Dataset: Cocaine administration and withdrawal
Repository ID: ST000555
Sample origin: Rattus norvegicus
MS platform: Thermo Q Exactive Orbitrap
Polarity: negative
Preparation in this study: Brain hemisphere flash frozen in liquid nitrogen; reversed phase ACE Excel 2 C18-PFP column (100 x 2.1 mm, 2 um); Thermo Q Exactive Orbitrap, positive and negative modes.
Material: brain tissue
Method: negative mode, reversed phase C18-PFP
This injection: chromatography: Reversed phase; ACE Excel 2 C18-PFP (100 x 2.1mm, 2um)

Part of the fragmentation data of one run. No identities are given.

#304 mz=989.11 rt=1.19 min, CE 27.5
mz,intensity
485.10,47
502.95,14
604.97,24
665.03,94
707.28,10
749.03,28
767.04,11
827.10,100
911.05,31
928.95,9

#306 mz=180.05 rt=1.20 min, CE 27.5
mz,intensity
92.98,11
118.98,12
136.09,13
163.02,100
164.10,7
180.08,14

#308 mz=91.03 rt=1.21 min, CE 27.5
mz,intensity
58.88,8
71.01,10
89.05,5
90.94,100

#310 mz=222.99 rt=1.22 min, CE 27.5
mz,intensity
205.23,46
206.05,100

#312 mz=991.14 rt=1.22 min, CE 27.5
mz,intensity
485.18,36
486.25,32
606.00,20
665.13,56
666.03,73
749.25,12
750.15,25
827.29,37
828.12,100
912.12,38

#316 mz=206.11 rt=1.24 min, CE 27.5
mz,intensity
107.90,7
161.48,7
162.09,100
176.92,8
188.03,73

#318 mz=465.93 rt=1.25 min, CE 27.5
mz,intensity
162.04,7
188.04,4
205.02,5
206.09,22
223.09,100

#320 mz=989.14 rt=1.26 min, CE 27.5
mz,intensity
383.24,10
485.23,77
604.99,28
665.12,77
707.26,8
749.00,26
766.84,10
827.00,100
911.13,30
928.98,8

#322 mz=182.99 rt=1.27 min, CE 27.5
mz,intensity
164.96,100

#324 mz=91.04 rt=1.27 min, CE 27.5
mz,intensity
58.95,7
71.03,9
89.04,4
90.92,100

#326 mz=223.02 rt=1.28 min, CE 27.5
mz,intensity
204.98,37
206.00,100

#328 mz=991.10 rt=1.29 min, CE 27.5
mz,intensity
665.03,62
666.03,96
750.16,41
768.00,23
827.24,36
828.10,100
911.60,21
912.25,51
930.05,23
972.13,23
